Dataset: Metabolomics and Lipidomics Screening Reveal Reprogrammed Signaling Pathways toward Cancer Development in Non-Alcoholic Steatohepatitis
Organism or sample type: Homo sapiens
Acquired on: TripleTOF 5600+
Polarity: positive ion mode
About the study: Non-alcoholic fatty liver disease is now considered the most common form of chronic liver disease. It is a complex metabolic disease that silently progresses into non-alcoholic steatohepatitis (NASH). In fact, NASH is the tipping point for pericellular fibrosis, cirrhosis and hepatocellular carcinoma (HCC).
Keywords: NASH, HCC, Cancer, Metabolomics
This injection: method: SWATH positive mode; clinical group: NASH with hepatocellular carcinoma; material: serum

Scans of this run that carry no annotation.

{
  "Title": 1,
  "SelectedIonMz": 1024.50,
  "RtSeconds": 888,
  "peaks": [[120.0797, 32], [136.0746, 25], [147.0749, 23], [248.1228, 28], [288.1562, 27], [398.2019, 24], [416.2118, 100], [417.2159, 28], [556.2653, 24], [684.3325, 17], [702.3372, 57], [703.3445, 20], [815.4251, 19], [1015.6710, 17]]
}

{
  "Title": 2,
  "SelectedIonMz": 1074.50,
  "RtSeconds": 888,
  "peaks": [[120.0812, 16], [147.0778, 21], [248.1242, 23], [288.1572, 28], [398.2051, 18], [416.2151, 100], [417.2193, 23], [455.2175, 14], [556.2720, 20], [645.3141, 20], [684.3298, 15], [702.3409, 51], [703.3475, 17]]
}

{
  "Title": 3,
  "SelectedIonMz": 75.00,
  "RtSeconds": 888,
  "peaks": [[53.0023, 11], [53.0373, 6], [55.0537, 5], [57.0614, 4], [59.0493, 100], [60.0507, 7], [60.0807, 12], [61.0452, 8], [65.0390, 5], [69.0493, 7], [70.0435, 3], [72.0420, 5], [72.0825, 5], [73.0683, 7]]
}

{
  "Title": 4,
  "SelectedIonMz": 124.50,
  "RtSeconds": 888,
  "peaks": [[55.0570, 15], [58.0656, 49], [59.0497, 62], [59.0734, 24], [65.0394, 50], [72.0829, 19], [73.0653, 23], [77.0387, 22], [91.0554, 13], [93.0536, 13], [114.0886, 13], [118.0858, 100], [121.0306, 42], [122.0957, 13]]
}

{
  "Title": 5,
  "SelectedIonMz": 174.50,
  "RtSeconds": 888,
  "peaks": [[65.0379, 14], [73.0644, 8], [81.0684, 7], [105.0675, 7], [112.8947, 7], [121.0281, 15], [133.0666, 10], [135.0421, 9], [137.0958, 6], [149.0217, 100], [150.0250, 17], [158.1491, 25], [162.0781, 6], [163.0359, 9]]
}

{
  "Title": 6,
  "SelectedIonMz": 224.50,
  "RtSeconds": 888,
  "peaks": [[95.0849, 5], [121.0285, 9], [149.0224, 100], [150.0262, 7], [159.0634, 6], [165.0576, 6], [177.0534, 17], [178.0563, 5], [205.1579, 19], [206.1618, 5], [209.1171, 31], [214.0899, 5], [217.1118, 5], [220.1771, 6]]
}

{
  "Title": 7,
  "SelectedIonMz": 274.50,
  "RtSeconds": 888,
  "peaks": [[57.0701, 5], [95.0848, 4], [121.0282, 8], [135.0419, 7], [139.0382, 8], [149.0236, 100], [150.0255, 9], [153.0548, 11], [205.0837, 5], [209.1178, 59], [210.1197, 13], [251.1270, 12], [254.2468, 8], [256.2997, 12]]
}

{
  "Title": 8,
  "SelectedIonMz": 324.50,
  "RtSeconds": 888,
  "peaks": [[85.0288, 42], [109.1012, 15], [231.1814, 17], [275.1991, 15], [277.2171, 77], [278.2215, 31], [279.2326, 100], [280.2370, 24], [285.2082, 21], [295.2245, 21], [297.2438, 23], [312.3231, 46], [314.3398, 56], [320.2913, 31]]
}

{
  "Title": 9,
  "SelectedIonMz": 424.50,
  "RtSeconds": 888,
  "peaks": [[105.0687, 39], [121.0633, 35], [147.0664, 10], [267.1230, 19], [385.2339, 8], [387.1816, 72], [388.1839, 29], [407.2768, 8], [409.1631, 100], [410.1606, 29], [410.2925, 7], [411.1742, 10], [411.2757, 9], [420.2090, 9]]
}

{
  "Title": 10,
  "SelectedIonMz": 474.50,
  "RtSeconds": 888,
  "peaks": [[147.0655, 46], [271.2405, 35], [281.0494, 38], [341.0176, 100], [342.0182, 42], [369.1253, 44], [429.0957, 83], [445.1213, 99], [446.1262, 41], [453.2230, 62], [455.2218, 34], [459.1654, 34], [461.1990, 39], [462.1484, 38]]
}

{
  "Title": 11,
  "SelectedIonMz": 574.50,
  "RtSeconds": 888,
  "peaks": [[180.1017, 41], [303.1691, 100], [304.1729, 21], [551.2657, 22], [557.3085, 39], [559.2622, 24], [563.2864, 32], [563.3801, 24], [564.3586, 19], [567.2737, 45], [569.1750, 22], [569.3135, 22], [571.2774, 31], [572.3231, 22]]
}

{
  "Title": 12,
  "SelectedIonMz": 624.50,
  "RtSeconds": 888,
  "peaks": [[355.0667, 65], [356.0665, 24], [601.3078, 30], [602.1507, 36], [603.1596, 23], [603.2792, 19], [610.1832, 100], [611.1882, 84], [612.1785, 53], [613.3004, 40], [615.3103, 46], [615.4232, 23], [616.3220, 29], [617.3394, 22]]
}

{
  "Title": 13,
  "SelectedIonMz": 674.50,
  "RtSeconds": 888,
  "peaks": [[254.2467, 79], [272.2550, 56], [409.1690, 45], [651.3494, 52], [653.2766, 62], [654.3770, 46], [657.3320, 85], [659.3648, 48], [660.3270, 66], [661.2317, 43], [662.3451, 72], [664.4394, 45], [665.3348, 100], [669.2326, 65]]
}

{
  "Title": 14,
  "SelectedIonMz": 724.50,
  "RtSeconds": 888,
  "peaks": [[409.1608, 36], [425.1371, 100], [426.1368, 33], [701.1918, 66], [701.3730, 36], [702.1935, 29], [702.3356, 50], [703.3919, 29], [710.4178, 29], [713.3622, 26], [716.3436, 24], [717.3712, 34], [719.3601, 27], [720.4257, 24]]
}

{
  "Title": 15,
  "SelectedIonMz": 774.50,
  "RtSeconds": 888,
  "peaks": [[120.0791, 100], [136.0746, 56], [409.1597, 98], [416.2078, 50], [425.1331, 65], [752.3633, 47], [753.3044, 60], [758.2087, 49], [759.2317, 69], [759.3691, 52], [760.1949, 73], [761.2307, 71], [762.3564, 54], [769.4593, 91]]
}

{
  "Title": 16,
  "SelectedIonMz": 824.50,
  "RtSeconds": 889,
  "peaks": [[120.0809, 22], [136.0753, 13], [416.2151, 22], [425.1360, 100], [426.1427, 21], [427.1413, 12], [645.3111, 10], [801.4428, 10], [808.3840, 12], [809.6169, 9], [810.4197, 12], [815.4294, 9], [816.5521, 10], [817.3972, 10]]
}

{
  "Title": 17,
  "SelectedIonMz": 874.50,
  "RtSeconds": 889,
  "peaks": [[86.0946, 32], [120.0784, 91], [136.0746, 54], [248.1244, 40], [398.1880, 41], [416.2124, 100], [556.2664, 31], [645.3073, 27], [702.3330, 44], [856.5496, 29], [858.5578, 33], [860.6014, 28], [862.3906, 27], [869.4184, 27]]
}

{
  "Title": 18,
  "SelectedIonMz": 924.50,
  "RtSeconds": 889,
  "peaks": [[120.0805, 66], [136.0755, 47], [147.0780, 31], [248.1237, 44], [270.1457, 29], [398.1836, 37], [416.2143, 100], [417.2166, 26], [556.2691, 26], [702.3380, 47], [919.5477, 25], [920.1503, 24], [921.5118, 27], [922.2205, 25]]
}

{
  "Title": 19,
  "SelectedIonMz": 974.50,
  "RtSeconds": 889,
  "peaks": [[120.0793, 40], [136.0749, 33], [147.0757, 24], [248.1235, 35], [288.1561, 29], [398.1982, 25], [416.2146, 100], [417.2183, 22], [702.3365, 53], [815.4231, 21], [944.4510, 22], [965.5486, 18], [968.6562, 22], [970.9209, 20]]
}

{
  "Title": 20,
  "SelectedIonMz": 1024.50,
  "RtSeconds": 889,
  "peaks": [[120.0806, 28], [136.0751, 19], [147.0767, 22], [248.1259, 29], [288.1551, 39], [398.2019, 25], [416.2142, 100], [417.2101, 21], [556.2755, 20], [645.3169, 17], [702.3417, 49], [703.3488, 18], [1018.1274, 17], [1022.8470, 17]]
}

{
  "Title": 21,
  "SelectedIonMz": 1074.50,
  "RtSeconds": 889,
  "peaks": [[120.0802, 18], [147.0757, 19], [248.1259, 32], [288.1549, 34], [398.2030, 18], [416.2137, 100], [417.2097, 22], [574.2817, 17], [645.3232, 17], [684.3366, 19], [702.3380, 50], [703.3386, 22], [815.4246, 15], [1053.5917, 15]]
}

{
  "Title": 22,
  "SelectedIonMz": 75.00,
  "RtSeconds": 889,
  "peaks": [[51.0241, 6], [53.0018, 5], [53.0380, 5], [55.0583, 5], [58.0297, 4], [59.0495, 100], [61.0269, 11], [69.0441, 16], [70.0659, 7], [72.0805, 6], [72.9350, 5], [73.0658, 9]]
}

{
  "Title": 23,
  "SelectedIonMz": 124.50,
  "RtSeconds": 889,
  "peaks": [[58.0642, 46], [59.0486, 35], [59.0722, 14], [65.0379, 40], [72.0795, 16], [73.0635, 27], [77.0361, 22], [79.0541, 12], [91.0520, 20], [109.0094, 11], [115.0531, 13], [118.0848, 100], [121.0259, 37], [122.0943, 14]]
}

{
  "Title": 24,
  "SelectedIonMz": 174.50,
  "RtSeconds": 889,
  "peaks": [[65.0373, 9], [79.0536, 6], [107.0833, 5], [121.0269, 18], [130.0606, 6], [135.0434, 11], [135.1077, 6], [149.0217, 100], [150.0244, 11], [153.0885, 5], [158.1528, 20], [159.1587, 5], [170.0944, 6], [171.1469, 7]]
}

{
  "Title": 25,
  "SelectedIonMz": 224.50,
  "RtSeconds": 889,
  "peaks": [[121.0296, 11], [139.0396, 5], [149.0240, 100], [150.0273, 8], [153.0571, 4], [161.0966, 5], [175.1503, 4], [177.0567, 16], [203.1283, 6], [205.1565, 11], [206.1640, 5], [209.1178, 26], [218.1071, 4], [220.1828, 4]]
}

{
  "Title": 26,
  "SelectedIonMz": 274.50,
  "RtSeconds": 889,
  "peaks": [[121.0282, 4], [135.0434, 5], [139.0390, 7], [149.0234, 100], [150.0267, 7], [153.0544, 11], [201.0493, 3], [205.0857, 6], [209.1166, 93], [210.1198, 16], [251.1267, 20], [252.1320, 6], [254.2499, 11], [256.3007, 10]]
}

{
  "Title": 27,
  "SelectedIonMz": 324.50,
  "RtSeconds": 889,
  "peaks": [[85.0274, 100], [133.1025, 25], [135.1161, 21], [261.2218, 23], [275.1979, 23], [277.2157, 85], [279.2302, 89], [280.2321, 22], [285.2050, 50], [293.2097, 28], [295.2254, 34], [312.3239, 29], [314.3394, 57], [320.2943, 28]]
}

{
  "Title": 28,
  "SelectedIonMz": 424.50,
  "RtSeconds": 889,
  "peaks": [[105.0703, 31], [121.0643, 24], [147.0657, 7], [185.1138, 11], [267.1208, 15], [387.1784, 62], [388.1739, 13], [397.2567, 7], [405.1934, 7], [409.1628, 100], [410.1653, 29], [411.1652, 7], [413.2346, 7], [416.3066, 7]]
}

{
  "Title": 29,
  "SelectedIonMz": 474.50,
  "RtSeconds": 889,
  "peaks": [[271.2433, 34], [341.0167, 100], [342.0224, 36], [369.1259, 34], [429.0895, 71], [430.0916, 36], [445.1233, 94], [446.1233, 38], [451.1974, 42], [455.2650, 60], [457.2459, 37], [463.2366, 42], [469.2679, 58], [471.2655, 51]]
}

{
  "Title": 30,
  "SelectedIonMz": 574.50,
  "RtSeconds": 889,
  "peaks": [[180.1011, 40], [303.1661, 100], [323.2579, 43], [551.2337, 34], [558.4141, 34], [559.2144, 26], [563.2365, 28], [563.3220, 29], [564.3460, 47], [567.2682, 32], [567.3529, 25], [568.3696, 33], [569.3006, 43], [571.3111, 57]]
}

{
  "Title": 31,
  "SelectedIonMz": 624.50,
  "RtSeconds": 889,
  "peaks": [[221.0814, 23], [355.0664, 64], [356.0680, 28], [428.2842, 23], [601.1741, 23], [602.1442, 48], [610.1811, 100], [611.1924, 65], [611.3245, 22], [612.1823, 38], [612.3244, 30], [613.1843, 22], [613.3011, 52], [615.3058, 47]]
}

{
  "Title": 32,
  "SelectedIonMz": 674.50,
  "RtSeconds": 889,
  "peaks": [[254.2479, 58], [272.2611, 71], [323.2633, 61], [409.1618, 85], [425.1327, 68], [429.0956, 70], [653.2818, 90], [657.2785, 68], [658.4209, 75], [661.3741, 100], [662.3403, 50], [667.3049, 70], [668.2977, 47], [669.2619, 77]]
}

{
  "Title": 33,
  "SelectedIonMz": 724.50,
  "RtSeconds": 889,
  "peaks": [[409.1626, 45], [425.1330, 44], [701.1870, 68], [702.2043, 59], [702.3438, 100], [703.3652, 78], [705.4025, 42], [708.3906, 45], [710.3772, 30], [710.4506, 34], [715.3573, 29], [717.3769, 45], [718.3514, 38], [722.4208, 32]]
}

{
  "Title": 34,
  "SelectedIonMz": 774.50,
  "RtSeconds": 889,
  "peaks": [[120.0803, 69], [136.0766, 48], [409.1587, 100], [416.2147, 58], [425.1413, 64], [751.4241, 53], [757.3806, 44], [758.2108, 56], [758.3925, 40], [759.2542, 46], [761.4056, 48], [769.4731, 88], [770.4944, 60], [772.5311, 69]]
}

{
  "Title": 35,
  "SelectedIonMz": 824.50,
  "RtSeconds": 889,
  "peaks": [[120.0792, 26], [136.0744, 16], [248.1225, 10], [416.2110, 26], [425.1329, 100], [426.1367, 28], [427.1360, 13], [702.3404, 12], [801.4035, 11], [812.5356, 10], [815.4355, 18], [816.5536, 20], [817.5591, 10], [820.5319, 14]]
}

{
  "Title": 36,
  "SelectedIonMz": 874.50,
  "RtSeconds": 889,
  "peaks": [[120.0796, 80], [136.0749, 54], [248.1227, 39], [416.2127, 100], [440.2171, 35], [702.3530, 61], [704.3627, 33], [853.4662, 40], [854.2841, 42], [856.5706, 60], [860.6056, 42], [862.6636, 34], [866.5331, 33], [871.7768, 42]]
}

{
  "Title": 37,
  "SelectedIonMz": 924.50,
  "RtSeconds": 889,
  "peaks": [[120.0787, 57], [136.0740, 45], [147.0748, 30], [248.1215, 32], [270.1447, 27], [398.1895, 32], [416.2112, 100], [417.2122, 29], [556.2665, 28], [702.3319, 75], [900.5718, 28], [905.5833, 27], [921.5132, 32], [922.5027, 29]]
}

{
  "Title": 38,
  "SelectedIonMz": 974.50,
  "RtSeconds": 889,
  "peaks": [[120.0805, 44], [136.0753, 37], [147.0770, 26], [248.1228, 33], [288.1555, 30], [398.1947, 30], [416.2163, 100], [556.2698, 25], [684.3176, 26], [702.3434, 60], [966.5470, 30], [968.7090, 29], [970.5477, 27], [974.5008, 34]]
}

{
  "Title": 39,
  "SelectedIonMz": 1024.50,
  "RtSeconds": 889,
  "peaks": [[120.0795, 27], [136.0734, 23], [147.0751, 22], [248.1228, 32], [288.1537, 28], [398.2011, 18], [416.2112, 100], [417.2176, 25], [702.3342, 63], [703.3406, 18], [815.4250, 16], [1009.5593, 21], [1020.5808, 27], [1021.9785, 21]]
}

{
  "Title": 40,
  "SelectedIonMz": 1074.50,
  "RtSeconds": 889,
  "peaks": [[120.0781, 17], [136.0748, 16], [147.0758, 18], [248.1218, 26], [288.1502, 27], [398.1899, 22], [416.2102, 100], [417.2138, 21], [645.3160, 18], [684.3373, 19], [702.3352, 44], [703.3311, 17], [815.4185, 14], [1053.5907, 17]]
}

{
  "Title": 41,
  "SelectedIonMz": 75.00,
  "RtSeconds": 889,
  "peaks": [[53.0017, 20], [53.0412, 12], [56.0542, 5], [57.0320, 3], [58.0272, 8], [59.0495, 100], [60.0533, 10], [60.0804, 7], [61.0321, 15], [69.0434, 9], [70.0413, 3], [70.0665, 9], [72.0817, 3]]
}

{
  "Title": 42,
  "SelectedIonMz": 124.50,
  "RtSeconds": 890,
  "peaks": [[58.0647, 62], [59.0478, 55], [59.0717, 18], [65.0368, 41], [69.0700, 16], [72.0797, 19], [73.0647, 25], [79.0536, 13], [93.0336, 15], [114.0914, 13], [115.0506, 16], [118.0852, 100], [121.0276, 43], [122.0973, 17]]
}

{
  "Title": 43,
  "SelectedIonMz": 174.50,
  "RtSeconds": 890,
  "peaks": [[65.0381, 9], [91.0535, 6], [105.0686, 6], [121.0285, 21], [135.0434, 7], [135.1138, 6], [143.0889, 5], [149.0237, 100], [150.0258, 10], [151.1082, 5], [158.0939, 6], [158.1530, 31], [161.0966, 7], [171.1523, 5]]
}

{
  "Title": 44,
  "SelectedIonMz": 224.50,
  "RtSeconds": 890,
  "peaks": [[93.0689, 4], [95.0845, 4], [121.0277, 10], [129.0656, 4], [135.1136, 4], [149.0220, 100], [150.0261, 10], [165.0542, 6], [175.1512, 5], [177.0546, 25], [205.1575, 14], [209.1161, 19], [210.1249, 4], [217.1087, 6]]
}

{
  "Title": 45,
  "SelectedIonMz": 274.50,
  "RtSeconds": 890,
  "peaks": [[57.0713, 5], [121.0275, 4], [135.0427, 5], [139.0396, 6], [149.0241, 100], [150.0277, 11], [153.0556, 8], [205.0853, 8], [209.1172, 81], [210.1208, 12], [251.1307, 18], [252.1308, 4], [254.2478, 11], [256.2980, 11]]
}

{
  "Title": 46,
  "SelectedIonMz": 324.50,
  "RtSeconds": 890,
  "peaks": [[85.0269, 100], [119.0485, 21], [133.1006, 22], [157.0977, 22], [275.1982, 27], [277.2137, 77], [278.2158, 27], [279.2299, 95], [285.2041, 64], [293.2084, 35], [295.2259, 32], [312.3207, 41], [314.3362, 76], [320.2938, 36]]
}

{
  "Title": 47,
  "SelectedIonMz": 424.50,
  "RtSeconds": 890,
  "peaks": [[105.0703, 29], [121.0639, 23], [147.0680, 8], [267.1240, 11], [387.1793, 50], [388.1794, 19], [405.2052, 9], [409.1604, 100], [409.2521, 8], [410.1635, 35], [411.2000, 12], [412.2881, 8], [414.3017, 9], [416.2119, 9]]
}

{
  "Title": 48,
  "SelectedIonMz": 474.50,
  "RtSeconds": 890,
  "peaks": [[147.0692, 28], [221.0816, 46], [341.0190, 100], [369.1258, 30], [429.0904, 63], [445.1183, 56], [446.1122, 34], [453.2383, 31], [455.2475, 32], [457.2372, 24], [458.2856, 28], [463.2499, 30], [464.2447, 25], [465.3060, 23]]
}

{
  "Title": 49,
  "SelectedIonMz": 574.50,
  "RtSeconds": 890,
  "peaks": [[180.1014, 31], [303.1675, 100], [323.2571, 24], [446.1688, 23], [468.2529, 24], [551.2542, 27], [553.2382, 25], [557.2871, 38], [558.4241, 39], [559.2779, 27], [563.3220, 45], [567.2562, 28], [569.2992, 61], [571.2889, 32]]
}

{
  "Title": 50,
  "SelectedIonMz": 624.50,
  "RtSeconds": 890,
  "peaks": [[221.0865, 21], [341.1279, 23], [355.0689, 73], [356.0735, 23], [601.1759, 21], [601.3091, 25], [602.1562, 39], [603.1635, 20], [610.1836, 100], [611.1898, 43], [612.1896, 47], [613.3134, 41], [614.3098, 21], [615.3061, 65]]
}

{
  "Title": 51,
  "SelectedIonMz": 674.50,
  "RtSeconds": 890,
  "peaks": [[254.2501, 65], [272.2597, 60], [341.0231, 67], [409.1586, 63], [425.1377, 84], [429.0907, 78], [657.3626, 92], [658.4249, 59], [659.3641, 77], [661.3542, 100], [667.3165, 75], [669.2194, 58], [669.3256, 73], [672.3210, 71]]
}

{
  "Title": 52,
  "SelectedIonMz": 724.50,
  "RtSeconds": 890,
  "peaks": [[409.1568, 43], [425.1339, 100], [701.1942, 59], [701.3782, 32], [702.3359, 43], [703.3353, 49], [705.3391, 32], [708.3724, 34], [710.3960, 29], [711.3842, 32], [715.3544, 35], [716.4153, 33], [717.3488, 54], [720.3869, 46]]
}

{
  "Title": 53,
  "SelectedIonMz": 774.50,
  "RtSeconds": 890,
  "peaks": [[120.0786, 68], [136.0750, 38], [409.1576, 78], [416.2133, 44], [425.1311, 55], [753.4162, 58], [755.3983, 42], [757.3830, 51], [758.2271, 51], [763.4043, 48], [768.4062, 35], [769.0120, 38], [769.4736, 85], [772.5436, 100]]
}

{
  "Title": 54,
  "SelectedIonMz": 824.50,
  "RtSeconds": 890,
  "peaks": [[120.0782, 22], [136.0747, 11], [416.2113, 16], [425.1349, 100], [426.1378, 25], [427.1347, 20], [627.3186, 14], [807.4041, 12], [809.3994, 9], [810.4556, 10], [812.4871, 16], [815.4207, 10], [816.4309, 10], [816.5671, 24]]
}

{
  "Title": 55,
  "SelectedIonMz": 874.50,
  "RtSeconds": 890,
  "peaks": [[120.0792, 60], [136.0741, 45], [147.0757, 32], [248.1206, 31], [416.2118, 100], [417.2185, 23], [574.2767, 27], [684.3289, 23], [702.3439, 31], [703.3596, 25], [854.3769, 23], [856.5632, 30], [860.5906, 29], [861.5876, 24]]
}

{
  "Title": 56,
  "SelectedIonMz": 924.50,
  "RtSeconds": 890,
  "peaks": [[120.0792, 57], [136.0743, 36], [147.0749, 29], [248.1236, 39], [398.1984, 27], [416.2119, 100], [702.3376, 52], [815.4317, 30], [900.5846, 24], [904.6128, 37], [916.8329, 27], [919.4785, 29], [921.4998, 41], [922.5113, 27]]
}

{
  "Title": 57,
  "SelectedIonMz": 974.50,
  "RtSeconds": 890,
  "peaks": [[120.0807, 38], [136.0747, 31], [147.0753, 28], [248.1233, 39], [288.1541, 25], [398.1956, 28], [416.2121, 100], [702.3378, 46], [965.5419, 42], [966.5084, 32], [968.6140, 32], [970.6252, 33], [971.8132, 22], [972.5131, 24]]
}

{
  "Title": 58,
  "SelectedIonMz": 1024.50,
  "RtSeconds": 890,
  "peaks": [[120.0798, 31], [136.0747, 23], [147.0752, 22], [248.1221, 29], [288.1528, 28], [398.2001, 20], [416.2123, 100], [417.2142, 25], [556.2657, 20], [702.3351, 54], [703.3480, 15], [1015.9902, 15], [1020.7756, 16], [1022.9887, 17]]
}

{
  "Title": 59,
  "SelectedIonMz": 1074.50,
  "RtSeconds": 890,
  "peaks": [[120.0785, 20], [136.0732, 17], [147.0743, 23], [248.1232, 27], [288.1539, 32], [398.1973, 20], [416.2120, 100], [417.2195, 26], [645.3207, 17], [684.3193, 21], [702.3423, 51], [703.3350, 19], [1053.5885, 17], [1057.6338, 17]]
}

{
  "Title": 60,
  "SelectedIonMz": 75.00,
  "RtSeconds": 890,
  "peaks": [[51.0223, 6], [53.0016, 13], [53.0372, 13], [55.0533, 4], [57.0682, 3], [59.0489, 100], [60.0534, 10], [60.0803, 5], [61.0291, 10], [68.0487, 3], [69.0439, 18], [70.0613, 3], [72.0787, 5]]
}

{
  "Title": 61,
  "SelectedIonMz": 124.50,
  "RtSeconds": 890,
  "peaks": [[58.0667, 53], [59.0494, 36], [59.0732, 21], [65.0388, 41], [72.0812, 12], [73.0641, 17], [81.0683, 12], [91.0551, 12], [93.0605, 11], [100.0723, 22], [109.0100, 12], [118.0847, 100], [121.0280, 39], [122.0948, 13]]
}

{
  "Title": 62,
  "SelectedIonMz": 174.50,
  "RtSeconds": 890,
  "peaks": [[65.0381, 10], [111.0802, 7], [120.0815, 7], [121.0296, 16], [123.0408, 5], [131.0822, 5], [135.0452, 9], [149.0240, 100], [150.0276, 12], [152.1432, 6], [158.0942, 6], [158.1544, 20], [161.0937, 7], [163.0392, 10]]
}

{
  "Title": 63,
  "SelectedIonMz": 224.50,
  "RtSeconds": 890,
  "peaks": [[95.0859, 5], [121.0288, 5], [129.0713, 5], [133.1004, 5], [149.0236, 100], [150.0281, 11], [159.0633, 7], [165.0559, 6], [177.0547, 29], [203.1224, 8], [205.1589, 21], [206.1645, 5], [209.1177, 26], [220.1839, 9]]
}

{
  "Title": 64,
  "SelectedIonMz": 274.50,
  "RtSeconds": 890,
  "peaks": [[57.0708, 4], [121.0303, 3], [139.0394, 5], [149.0244, 100], [150.0283, 12], [153.0569, 8], [201.0477, 3], [205.0871, 5], [209.1180, 72], [210.1206, 16], [251.1310, 17], [252.1375, 4], [254.2502, 12], [256.3022, 15]]
}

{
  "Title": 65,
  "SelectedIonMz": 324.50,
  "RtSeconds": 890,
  "peaks": [[85.0272, 100], [275.1989, 23], [277.2164, 80], [279.2321, 73], [280.2359, 25], [285.2032, 61], [286.2129, 23], [293.2096, 31], [295.2256, 23], [297.2395, 28], [311.2046, 28], [312.3238, 37], [314.3427, 48], [320.2920, 30]]
}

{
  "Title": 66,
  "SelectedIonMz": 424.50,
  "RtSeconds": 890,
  "peaks": [[105.0691, 34], [121.0636, 34], [147.0668, 10], [149.0235, 11], [185.1170, 12], [267.1229, 21], [387.1779, 90], [388.1812, 17], [409.1606, 100], [410.1621, 30], [410.2848, 11], [411.1671, 16], [411.2578, 11], [413.2394, 11]]
}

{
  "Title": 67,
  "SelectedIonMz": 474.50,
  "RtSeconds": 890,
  "peaks": [[147.0659, 38], [221.0836, 28], [341.0167, 100], [342.0187, 28], [369.1292, 42], [429.0907, 55], [445.1244, 78], [446.1219, 38], [447.1188, 32], [453.1945, 48], [461.2042, 28], [464.2719, 28], [465.3109, 32], [471.2050, 28]]
}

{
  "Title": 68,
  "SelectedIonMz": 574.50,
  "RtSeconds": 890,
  "peaks": [[180.1037, 34], [303.1714, 100], [323.2603, 30], [363.2892, 31], [552.2582, 32], [557.2365, 30], [558.4092, 63], [559.3248, 50], [564.3191, 36], [565.2590, 36], [569.1711, 49], [569.2167, 29], [569.3129, 37], [572.2578, 31]]
}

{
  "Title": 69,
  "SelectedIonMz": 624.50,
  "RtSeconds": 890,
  "peaks": [[221.0851, 33], [267.0020, 20], [341.1315, 24], [355.0717, 100], [356.0760, 28], [357.0665, 23], [602.1550, 40], [610.1901, 67], [611.1823, 77], [611.3121, 30], [612.1840, 43], [613.3130, 21], [615.2504, 20], [615.3278, 37]]
}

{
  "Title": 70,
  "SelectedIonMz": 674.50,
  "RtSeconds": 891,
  "peaks": [[272.2581, 49], [409.1646, 47], [651.3480, 56], [653.2961, 56], [657.2406, 74], [657.3001, 58], [657.3769, 51], [658.3885, 47], [663.2750, 50], [664.3743, 50], [665.3514, 85], [669.2113, 51], [670.2659, 46], [672.3436, 100]]
}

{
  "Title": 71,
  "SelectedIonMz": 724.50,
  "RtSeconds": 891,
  "peaks": [[409.1654, 57], [425.1364, 100], [701.1930, 60], [701.3624, 65], [702.1997, 38], [702.3367, 92], [703.3387, 58], [705.4136, 59], [706.3828, 48], [708.4230, 43], [710.3846, 56], [712.3522, 42], [720.3953, 66], [722.4288, 39]]
}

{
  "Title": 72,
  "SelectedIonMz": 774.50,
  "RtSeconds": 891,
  "peaks": [[120.0796, 100], [136.0750, 54], [409.1602, 58], [416.2075, 56], [610.3425, 47], [754.5035, 55], [758.2341, 80], [763.3927, 59], [765.4017, 87], [768.4613, 51], [769.4804, 98], [770.4946, 91], [771.4776, 76], [772.5162, 48]]
}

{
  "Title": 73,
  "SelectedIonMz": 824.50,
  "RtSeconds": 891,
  "peaks": [[120.0798, 27], [136.0752, 21], [398.1971, 11], [416.2131, 25], [425.1373, 100], [426.1409, 24], [427.1355, 17], [804.4350, 11], [805.3861, 12], [806.5443, 12], [816.5741, 18], [817.5838, 13], [821.0338, 12], [822.1484, 13]]
}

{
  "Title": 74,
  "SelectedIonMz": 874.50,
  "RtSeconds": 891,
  "peaks": [[120.0822, 81], [136.0780, 66], [398.1936, 51], [416.2177, 100], [702.3501, 56], [850.7637, 44], [851.4102, 45], [854.4045, 52], [854.9243, 51], [855.4026, 39], [860.5912, 80], [861.4233, 46], [864.5559, 50], [866.8912, 42]]
}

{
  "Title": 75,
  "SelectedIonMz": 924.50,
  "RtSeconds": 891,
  "peaks": [[120.0819, 61], [136.0762, 46], [248.1268, 35], [288.1577, 21], [398.2057, 25], [416.2155, 100], [417.2185, 19], [556.2641, 25], [702.3401, 43], [703.3559, 30], [904.6226, 19], [913.4000, 19], [920.4564, 22], [921.5142, 26]]
}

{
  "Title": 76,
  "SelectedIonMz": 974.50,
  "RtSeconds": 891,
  "peaks": [[120.0811, 39], [136.0764, 31], [147.0781, 23], [248.1241, 30], [288.1597, 21], [398.2038, 24], [416.2179, 100], [645.3285, 24], [702.3489, 46], [963.8568, 21], [965.5537, 29], [968.5951, 27], [970.5755, 24], [972.1613, 22]]
}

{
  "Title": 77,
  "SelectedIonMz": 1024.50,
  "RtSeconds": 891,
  "peaks": [[120.0803, 27], [136.0743, 23], [147.0757, 27], [248.1202, 41], [288.1565, 28], [398.2020, 20], [416.2142, 100], [417.2151, 32], [645.3189, 20], [684.3259, 28], [702.3339, 63], [703.3538, 24], [815.4125, 20], [1010.5721, 18]]
}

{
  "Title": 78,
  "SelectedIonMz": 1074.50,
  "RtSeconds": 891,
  "peaks": [[120.0808, 16], [248.1255, 24], [270.1425, 17], [288.1535, 27], [398.2030, 18], [416.2166, 100], [417.2159, 24], [556.2733, 15], [645.3125, 20], [684.3292, 15], [702.3359, 52], [703.3395, 16], [815.4215, 16], [944.4604, 21]]
}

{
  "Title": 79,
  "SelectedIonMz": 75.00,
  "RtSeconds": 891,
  "peaks": [[51.0239, 4], [52.0247, 8], [53.0012, 17], [53.0376, 5], [56.0508, 4], [59.0476, 100], [60.0466, 5], [60.0777, 11], [61.0316, 24], [63.9964, 4], [65.0354, 4], [69.0437, 24], [70.0619, 13], [72.0774, 7]]
}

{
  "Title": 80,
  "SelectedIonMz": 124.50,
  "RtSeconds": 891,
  "peaks": [[58.0658, 61], [59.0496, 30], [59.0724, 19], [65.0391, 60], [72.0816, 17], [73.0653, 33], [77.0396, 25], [79.0567, 17], [91.0539, 25], [93.0603, 18], [108.0789, 19], [109.0131, 18], [118.0866, 100], [121.0315, 37]]
}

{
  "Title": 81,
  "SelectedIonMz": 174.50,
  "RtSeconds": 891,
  "peaks": [[65.0402, 13], [73.0647, 6], [105.0703, 4], [121.0289, 21], [122.0334, 6], [131.0863, 5], [135.0430, 7], [135.1019, 5], [145.0711, 4], [149.0242, 100], [150.0285, 13], [158.1544, 17], [163.0388, 7], [170.0975, 4]]
}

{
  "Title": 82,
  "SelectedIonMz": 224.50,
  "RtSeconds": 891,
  "peaks": [[77.0381, 4], [95.0874, 4], [121.0286, 7], [133.1006, 4], [140.9998, 3], [149.0234, 100], [150.0262, 10], [159.0657, 5], [175.1516, 3], [177.0556, 24], [177.1290, 3], [205.1584, 14], [209.1156, 18], [220.1819, 5]]
}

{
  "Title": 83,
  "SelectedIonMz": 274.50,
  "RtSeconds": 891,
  "peaks": [[57.0694, 4], [121.0263, 6], [135.0432, 5], [139.0380, 6], [149.0216, 100], [150.0237, 10], [153.0535, 9], [205.0827, 7], [209.1154, 73], [210.1188, 10], [251.1253, 21], [252.1290, 5], [254.2469, 12], [256.2968, 6]]
}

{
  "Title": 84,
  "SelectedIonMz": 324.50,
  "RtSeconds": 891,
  "peaks": [[85.0282, 100], [133.1005, 18], [157.1018, 20], [171.1195, 19], [267.1942, 20], [277.2178, 71], [279.2329, 74], [280.2330, 27], [285.2046, 59], [293.2130, 24], [311.2117, 30], [312.3300, 31], [314.3405, 56], [320.2959, 43]]
}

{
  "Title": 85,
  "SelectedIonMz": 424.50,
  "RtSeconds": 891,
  "peaks": [[105.0689, 26], [121.0643, 23], [147.0653, 9], [221.0843, 8], [267.1263, 19], [387.1790, 59], [388.1825, 14], [405.2245, 7], [409.1635, 100], [410.1663, 23], [411.1886, 12], [411.2972, 10], [419.2394, 15], [421.2338, 7]]
}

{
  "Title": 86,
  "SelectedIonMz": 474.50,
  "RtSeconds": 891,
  "peaks": [[147.0674, 40], [221.0853, 31], [341.0178, 100], [342.0135, 32], [369.1261, 32], [429.0846, 66], [431.0854, 32], [445.1185, 67], [446.1186, 31], [447.1187, 36], [453.1894, 58], [461.3142, 30], [463.2562, 30], [471.2768, 49]]
}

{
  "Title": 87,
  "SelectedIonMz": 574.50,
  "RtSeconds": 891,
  "peaks": [[303.1679, 100], [363.2910, 36], [446.1720, 36], [551.1883, 44], [551.2519, 48], [553.3538, 34], [557.2975, 50], [559.3085, 44], [560.3557, 38], [563.2296, 42], [563.3351, 74], [564.3428, 47], [567.2813, 57], [571.3167, 49]]
}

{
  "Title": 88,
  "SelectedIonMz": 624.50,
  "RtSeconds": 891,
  "peaks": [[355.0706, 70], [356.0708, 25], [601.1620, 22], [601.3005, 32], [602.1577, 66], [603.1625, 23], [607.3422, 24], [610.1895, 100], [611.1913, 88], [612.1902, 56], [613.1824, 23], [613.2933, 47], [615.3093, 56], [617.3423, 26]]
}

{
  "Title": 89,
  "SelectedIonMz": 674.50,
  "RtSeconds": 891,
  "peaks": [[254.2465, 77], [323.2548, 52], [409.1642, 75], [425.1388, 100], [429.0956, 54], [657.3448, 64], [659.3456, 63], [660.3252, 65], [661.3986, 63], [662.3691, 58], [663.4082, 62], [667.3267, 68], [669.3983, 62], [671.3583, 58]]
}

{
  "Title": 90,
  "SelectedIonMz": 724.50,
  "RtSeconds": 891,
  "peaks": [[409.1636, 45], [425.1336, 100], [701.1832, 42], [701.3641, 45], [704.3536, 48], [705.4158, 52], [707.3621, 57], [708.4131, 49], [710.3779, 48], [713.3150, 45], [715.3683, 46], [717.3276, 64], [720.4126, 47], [721.3496, 56]]
}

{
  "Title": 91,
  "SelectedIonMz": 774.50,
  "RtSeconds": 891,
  "peaks": [[120.0797, 89], [136.0744, 59], [409.1615, 100], [416.2164, 86], [753.4750, 53], [758.2084, 80], [759.3784, 45], [760.2288, 55], [763.4110, 52], [766.6457, 48], [767.6597, 54], [769.4583, 56], [771.1858, 46], [772.5266, 88]]
}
